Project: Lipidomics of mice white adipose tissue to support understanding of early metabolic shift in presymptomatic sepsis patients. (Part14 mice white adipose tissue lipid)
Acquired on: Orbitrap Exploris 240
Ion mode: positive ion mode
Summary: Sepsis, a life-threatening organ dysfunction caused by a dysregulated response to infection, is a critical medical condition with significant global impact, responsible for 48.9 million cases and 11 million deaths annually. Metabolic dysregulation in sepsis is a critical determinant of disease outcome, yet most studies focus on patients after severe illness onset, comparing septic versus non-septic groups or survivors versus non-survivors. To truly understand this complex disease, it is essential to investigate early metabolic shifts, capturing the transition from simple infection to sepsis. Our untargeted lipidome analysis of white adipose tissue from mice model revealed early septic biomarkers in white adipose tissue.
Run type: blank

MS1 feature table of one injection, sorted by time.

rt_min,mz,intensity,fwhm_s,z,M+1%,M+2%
14.97,820.277,1.0e5,11,-,-,-
14.97,623.804,9.6e4,12,-,-,-
14.97,329.005,6.6e4,57,-,-,-
14.98,690.500,1.2e5,26,-,-,-
14.98,898.168,1.1e5,10,-,-,-
14.98,639.660,5.1e4,5,-,-,-
14.99,731.535,1.1e5,25,-,-,-
14.99,447.346,6.6e4,5,-,-,-
14.99,418.880,6.5e4,10,-,-,-
14.99,557.445,5.8e4,13,-,-,-
15.00,998.288,7.2e4,22,-,-,-
15.00,380.337,6.4e4,108,-,-,-
15.01,350.254,8.3e4,42,-,-,-
15.01,796.702,8.2e4,9,-,-,-
15.01,673.494,5.5e4,6,-,-,-
15.01,256.300,5.5e4,43,-,-,-
15.01,508.458,4.9e4,5,-,-,-
15.03,642.479,8.3e4,49,-,-,-
15.03,491.309,7.2e4,61,-,-,-
15.03,686.203,6.7e4,6,-,-,-
15.03,624.138,6.3e4,5,-,-,-
15.03,631.393,6.2e4,11,-,-,-
15.04,817.609,1.1e5,10,-,-,-
15.04,674.504,7.5e4,7,-,-,-
15.04,363.311,6.9e4,11,-,-,-
15.04,894.664,6.5e4,7,-,-,-
15.04,801.586,6.3e4,6,-,-,-
15.04,604.790,5.9e4,9,-,-,-
15.04,847.618,5.9e4,7,-,-,-
15.04,585.443,5.7e4,8,-,-,-
15.05,701.861,8.8e4,9,-,-,-
15.05,820.601,6.5e4,7,-,-,-
15.05,865.530,6.4e4,4,-,-,-
15.05,499.816,6.0e4,14,-,-,-
15.05,573.359,5.8e4,3,-,-,-
15.06,748.545,1.1e5,3,1,63,-
15.06,652.662,7.9e4,5,-,-,-
15.06,818.593,7.5e4,12,-,-,-
15.06,469.393,7.0e4,80,-,-,-
15.06,236.168,5.7e4,3,-,-,-
